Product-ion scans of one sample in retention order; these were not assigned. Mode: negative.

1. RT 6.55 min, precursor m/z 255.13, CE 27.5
**+ (0-10%)** 236.01 / 237.75 / 245.03 / 245.98 / 247.00
**++ (10-30%)** 255.19
**+++ (30-100%)** 236.86

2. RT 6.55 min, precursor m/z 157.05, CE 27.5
**+ (0-10%)** 98.97 / 111.95 / 113.03 / 115.03 / 128.89 / 138.92 / 141.96
**+++ (30-100%)** 157.09

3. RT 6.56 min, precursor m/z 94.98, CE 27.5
**+ (0-10%)** 94.08
**+++ (30-100%)** 94.92

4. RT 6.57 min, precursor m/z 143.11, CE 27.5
**+ (0-10%)** 71.46 / 72.96 / 96.77 / 98.17 / 98.98 / 100.03 / 113.07 / 114.94 / 124.00 / 124.92
**+++ (30-100%)** 142.98

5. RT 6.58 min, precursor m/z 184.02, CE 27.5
**+ (0-10%)** 68.99 / 93.01 / 100.99 / 109.11 / 141.97 / 150.11 / 152.98 / 173.99 / 183.90
**++ (10-30%)** 89.01 / 97.01 / 125.00 / 140.90 / 154.85 / 166.03
**+++ (30-100%)** 139.09 / 140.10 / 164.98

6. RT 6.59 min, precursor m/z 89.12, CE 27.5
**++ (10-30%)** 88.04
**+++ (30-100%)** 89.00

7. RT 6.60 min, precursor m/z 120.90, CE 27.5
**+ (0-10%)** 77.03 / 88.99
**+++ (30-100%)** 120.94

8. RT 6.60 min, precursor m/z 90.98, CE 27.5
**+ (0-10%)** 58.96 / 70.93 / 89.02
**+++ (30-100%)** 90.94

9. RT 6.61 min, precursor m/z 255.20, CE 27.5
**+ (0-10%)** 209.34 / 210.94 / 217.35 / 227.85 / 235.92 / 237.93 / 241.23 / 245.78 / 246.62 / 255.13
**+++ (30-100%)** 236.86

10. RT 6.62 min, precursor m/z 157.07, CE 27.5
**+ (0-10%)** 70.01 / 85.12 / 98.91 / 100.08 / 100.97 / 112.96 / 126.87 / 128.99 / 138.94
**+++ (30-100%)** 157.12

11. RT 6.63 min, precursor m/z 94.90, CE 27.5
**+ (0-10%)** 94.00
**+++ (30-100%)** 94.93

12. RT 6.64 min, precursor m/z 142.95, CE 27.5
**+ (0-10%)** 75.09 / 97.07 / 99.02 / 100.95 / 114.10 / 115.08 / 124.37 / 125.06
**+++ (30-100%)** 143.18

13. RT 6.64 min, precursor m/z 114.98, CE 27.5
**+ (0-10%)** 71.04 / 96.95
**+++ (30-100%)** 115.03

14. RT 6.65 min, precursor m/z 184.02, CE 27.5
**+ (0-10%)** 56.94 / 83.35 / 95.98 / 112.63 / 126.12 / 139.94 / 141.04 / 147.27 / 153.18
**++ (10-30%)** 96.88 / 109.12 / 123.02 / 125.03 / 151.19 / 165.96
**+++ (30-100%)** 89.04 / 139.09 / 165.03

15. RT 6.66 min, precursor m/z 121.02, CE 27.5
**+ (0-10%)** 76.97 / 92.95
**+++ (30-100%)** 120.89

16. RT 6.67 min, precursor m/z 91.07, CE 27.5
**+ (0-10%)** 58.97 / 71.05 / 88.95
**+++ (30-100%)** 91.05

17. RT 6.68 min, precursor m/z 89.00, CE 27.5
**+ (0-10%)** 58.95
**+++ (30-100%)** 88.89

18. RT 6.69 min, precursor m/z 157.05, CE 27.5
**+ (0-10%)** 94.11 / 97.07 / 98.95 / 101.02 / 110.95 / 113.11 / 127.99 / 138.00 / 138.99
**+++ (30-100%)** 157.00

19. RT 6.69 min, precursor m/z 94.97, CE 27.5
**+++ (30-100%)** 94.88

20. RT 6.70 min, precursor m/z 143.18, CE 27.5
**+ (0-10%)** 81.10 / 98.97 / 100.01 / 109.04 / 113.01 / 114.07 / 115.04 / 125.08
**+++ (30-100%)** 142.95

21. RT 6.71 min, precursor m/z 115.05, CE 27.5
**+ (0-10%)** 70.98 / 85.08 / 96.93
**+++ (30-100%)** 114.97

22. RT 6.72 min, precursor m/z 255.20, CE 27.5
**+ (0-10%)** 210.84 / 237.99 / 244.93 / 246.75
**++ (10-30%)** 235.94 / 255.22
**+++ (30-100%)** 236.92

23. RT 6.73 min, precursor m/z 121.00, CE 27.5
**+ (0-10%)** 77.01 / 92.99
**+++ (30-100%)** 120.94

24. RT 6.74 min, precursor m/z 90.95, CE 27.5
**+ (0-10%)** 59.02 / 70.83 / 88.91
**+++ (30-100%)** 90.94

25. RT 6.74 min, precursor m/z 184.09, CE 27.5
**+ (0-10%)** 57.00 / 92.82 / 98.96 / 136.97 / 141.03 / 155.91 / 156.98 / 184.34
**++ (10-30%)** 101.06 / 120.89 / 140.02 / 153.14 / 153.99 / 165.93 / 166.97
**+++ (30-100%)** 88.98 / 139.03 / 164.94

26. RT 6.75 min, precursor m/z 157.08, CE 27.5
**+ (0-10%)** 58.90 / 94.91 / 99.09 / 100.83 / 111.02 / 113.04 / 139.00
**+++ (30-100%)** 157.01

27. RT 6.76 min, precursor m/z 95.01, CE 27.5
**+ (0-10%)** 93.91
**+++ (30-100%)** 94.91

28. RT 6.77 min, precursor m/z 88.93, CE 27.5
**+++ (30-100%)** 88.96

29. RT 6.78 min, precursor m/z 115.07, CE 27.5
**+ (0-10%)** 70.93 / 97.08
**+++ (30-100%)** 114.94

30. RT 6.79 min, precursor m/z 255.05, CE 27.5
**+ (0-10%)** 167.22 / 192.06 / 193.40 / 211.17 / 232.32 / 245.83 / 246.61
**++ (10-30%)** 237.47 / 255.03
**+++ (30-100%)** 236.76

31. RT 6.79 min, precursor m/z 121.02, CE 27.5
**+ (0-10%)** 76.96
**+++ (30-100%)** 120.92

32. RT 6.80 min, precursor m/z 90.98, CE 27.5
**+ (0-10%)** 59.01 / 70.90 / 75.01 / 88.95
**+++ (30-100%)** 90.96

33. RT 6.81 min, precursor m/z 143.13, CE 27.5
**+ (0-10%)** 86.91 / 99.08 / 99.98 / 114.03 / 121.97 / 124.96
**+++ (30-100%)** 143.10

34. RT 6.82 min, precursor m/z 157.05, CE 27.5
**+ (0-10%)** 95.09 / 111.99 / 112.94 / 126.83 / 138.88 / 139.94
**+++ (30-100%)** 156.99

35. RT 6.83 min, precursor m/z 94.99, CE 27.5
**++ (10-30%)** 94.05
**+++ (30-100%)** 94.97

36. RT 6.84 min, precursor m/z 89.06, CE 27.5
**+ (0-10%)** 87.93
**+++ (30-100%)** 88.93

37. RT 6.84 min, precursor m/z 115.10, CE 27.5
**+ (0-10%)** 70.99 / 97.03
**+++ (30-100%)** 114.91

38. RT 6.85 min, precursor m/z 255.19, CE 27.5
**+ (0-10%)** 197.04 / 210.87 / 219.44 / 232.94 / 235.87 / 237.74 / 246.87
**++ (10-30%)** 245.86
**+++ (30-100%)** 236.87 / 255.20

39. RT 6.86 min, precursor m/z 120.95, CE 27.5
**+ (0-10%)** 77.02 / 78.06
**+++ (30-100%)** 121.00

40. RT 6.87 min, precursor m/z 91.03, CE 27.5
**+ (0-10%)** 58.99 / 88.95
**++ (10-30%)** 70.84
**+++ (30-100%)** 90.95

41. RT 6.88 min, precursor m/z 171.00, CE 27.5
**+ (0-10%)** 59.03 / 82.20 / 97.07 / 98.91 / 101.11 / 105.92 / 108.75 / 111.05 / 125.00 / 125.95 / 128.03 / 134.95 / 138.96 / 151.89 / 153.91
**++ (10-30%)** 127.12 / 152.96
**+++ (30-100%)** 171.15

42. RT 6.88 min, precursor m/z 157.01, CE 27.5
**+ (0-10%)** 83.17 / 84.91 / 87.12 / 113.07 / 139.10 / 151.57
**+++ (30-100%)** 157.07

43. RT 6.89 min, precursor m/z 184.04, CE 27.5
**+ (0-10%)** 57.14 / 91.85 / 97.12 / 113.19 / 120.90 / 124.01 / 135.11 / 152.76 / 154.93 / 156.10 / 167.11
**++ (10-30%)** 101.04 / 109.07 / 140.11 / 141.12
**+++ (30-100%)** 88.92 / 139.10 / 165.00

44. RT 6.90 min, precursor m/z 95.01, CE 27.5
**+ (0-10%)** 94.08
**+++ (30-100%)** 94.92

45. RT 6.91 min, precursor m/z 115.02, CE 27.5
**+ (0-10%)** 58.94 / 71.07 / 97.00
**+++ (30-100%)** 115.04

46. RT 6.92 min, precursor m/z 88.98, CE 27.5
**+ (0-10%)** 71.11
**+++ (30-100%)** 88.96

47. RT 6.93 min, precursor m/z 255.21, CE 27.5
**+ (0-10%)** 137.99 / 148.88 / 183.14 / 190.25 / 192.98 / 210.95 / 219.35 / 226.98 / 227.93 / 234.77 / 237.57 / 245.24 / 246.01
**++ (10-30%)** 197.05 / 255.03
**+++ (30-100%)** 236.81

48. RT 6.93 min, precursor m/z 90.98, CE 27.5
**+ (0-10%)** 59.04 / 70.98 / 88.86
**+++ (30-100%)** 90.96

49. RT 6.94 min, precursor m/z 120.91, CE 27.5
**+ (0-10%)** 76.88
**+++ (30-100%)** 120.97

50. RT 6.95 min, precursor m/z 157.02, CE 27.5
**+ (0-10%)** 84.97 / 98.89 / 112.98 / 113.89 / 138.00 / 139.05 / 139.90
**+++ (30-100%)** 157.08

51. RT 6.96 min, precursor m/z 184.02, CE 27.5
**+ (0-10%)** 93.02 / 97.00 / 109.21 / 123.94 / 155.02 / 165.97
**++ (10-30%)** 57.02 / 68.96 / 92.01 / 123.11 / 124.99 / 126.97 / 140.00 / 141.14
**+++ (30-100%)** 89.08 / 101.05 / 139.03 / 165.13

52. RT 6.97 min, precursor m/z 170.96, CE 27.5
**+ (0-10%)** 58.92 / 80.93 / 83.09 / 98.95 / 107.01 / 112.02 / 113.03 / 123.86 / 125.14 / 152.41 / 153.13
**+++ (30-100%)** 126.98 / 171.15

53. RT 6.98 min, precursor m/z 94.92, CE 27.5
**+++ (30-100%)** 94.81

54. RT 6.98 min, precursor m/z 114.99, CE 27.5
**+ (0-10%)** 58.98 / 86.95 / 96.90
**+++ (30-100%)** 115.06

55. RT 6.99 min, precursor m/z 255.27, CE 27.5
**+ (0-10%)** 112.85 / 127.15 / 193.39 / 210.00 / 232.17 / 233.08 / 237.84 / 246.27 / 247.15
**++ (10-30%)** 210.93 / 235.82
**+++ (30-100%)** 236.93 / 255.31

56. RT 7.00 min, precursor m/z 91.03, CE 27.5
**+ (0-10%)** 58.96 / 71.00 / 88.88
**+++ (30-100%)** 90.98

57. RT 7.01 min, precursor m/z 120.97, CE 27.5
**+ (0-10%)** 77.04 / 101.09
**+++ (30-100%)** 120.88

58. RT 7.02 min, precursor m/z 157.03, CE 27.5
**+ (0-10%)** 85.08 / 95.03 / 96.96 / 100.98 / 110.98 / 111.89 / 112.99 / 115.09 / 124.98 / 137.87 / 139.06
**+++ (30-100%)** 157.05

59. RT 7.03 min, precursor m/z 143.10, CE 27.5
**+ (0-10%)** 96.87 / 99.04 / 99.87 / 112.99 / 113.90 / 123.69 / 125.11
**+++ (30-100%)** 143.04

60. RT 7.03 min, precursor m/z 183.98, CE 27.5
**+ (0-10%)** 69.07 / 100.89 / 109.15 / 110.93 / 123.22 / 123.89 / 134.92 / 136.91 / 150.26 / 155.15 / 155.93 / 156.85 / 166.07
**++ (10-30%)** 125.01 / 140.02
**+++ (30-100%)** 88.99 / 139.05 / 164.94

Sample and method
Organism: Rattus norvegicus
Acquired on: Thermo Q Exactive Orbitrap
This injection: material: brain tissue; method: negative mode, reversed phase C18-PFP; chromatography: Reversed phase; ACE Excel 2 C18-PFP (100 x 2.1mm, 2um)
Data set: Cocaine administration and withdrawal
Accession: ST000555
